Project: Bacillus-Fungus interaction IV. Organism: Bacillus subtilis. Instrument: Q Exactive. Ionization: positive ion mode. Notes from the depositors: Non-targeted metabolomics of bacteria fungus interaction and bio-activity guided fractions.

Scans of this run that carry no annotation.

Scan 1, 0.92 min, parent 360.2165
{"msms": [[86.097,100],[148.061,17],[185.165,83],[213.160,32],[247.130,10],[261.145,6]]}

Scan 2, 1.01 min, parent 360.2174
{"msms": [[86.097,92],[130.050,4],[148.061,29],[185.165,100],[213.160,45],[247.129,6],[261.145,15]]}

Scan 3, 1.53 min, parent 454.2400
{"msms": [[86.097,4],[110.071,100],[140.068,28],[190.062,4],[200.140,19],[207.088,24],[224.115,5],[228.135,11],[235.083,19],[252.110,59],[347.183,20],[365.192,10],[437.215,6],[454.235,52]]}

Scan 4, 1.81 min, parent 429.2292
{"msms": [[86.096,9],[187.108,19],[203.103,17],[215.139,100],[217.118,14],[229.155,16],[259.129,7]]}

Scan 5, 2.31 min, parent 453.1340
{"msms": [[100.991,8],[120.081,5],[202.054,5],[220.065,100],[238.076,28],[264.055,12],[282.066,24],[365.118,10],[411.124,10],[453.133,42]]}

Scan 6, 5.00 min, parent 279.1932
{"msms": [[81.070,2],[95.085,6],[99.044,3],[99.990,2],[109.102,2],[109.917,2],[119.086,2],[121.102,2],[139.123,2],[147.117,3],[149.023,3],[203.180,3],[209.201,5],[219.058,3],[243.209,2],[279.193,100]]}

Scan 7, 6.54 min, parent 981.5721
{"msms": [[85.029,7],[92.077,5],[231.201,6],[261.099,7],[297.884,7],[299.062,11],[347.097,7],[387.457,7],[417.204,7],[645.345,33],[671.356,17],[740.902,7],[913.587,100],[938.370,8]]}

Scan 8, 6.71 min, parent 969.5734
{"msms": [[405.136,5],[419.218,5],[645.346,19],[659.362,12],[765.452,4],[901.587,100]]}

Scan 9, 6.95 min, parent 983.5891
{"msms": [[405.138,5],[421.131,4],[645.350,23],[673.378,13],[915.602,100]]}

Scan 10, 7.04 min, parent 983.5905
{"msms": [[91.908,5],[137.175,5],[289.225,5],[645.347,19],[673.374,10],[865.337,6],[915.603,100]]}

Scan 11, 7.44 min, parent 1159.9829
{"msms": [[299.258,13],[309.239,12],[575.463,7],[591.497,38],[607.492,100]]}

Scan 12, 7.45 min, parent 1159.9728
{"msms": [[299.259,11],[309.241,9],[575.464,5],[591.495,14],[607.491,100]]}

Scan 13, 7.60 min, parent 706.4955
{"msms": [[81.070,4],[109.102,5],[327.077,11],[383.141,28],[439.204,56],[495.266,100],[551.329,51],[551.504,29],[607.392,58],[663.455,38]]}
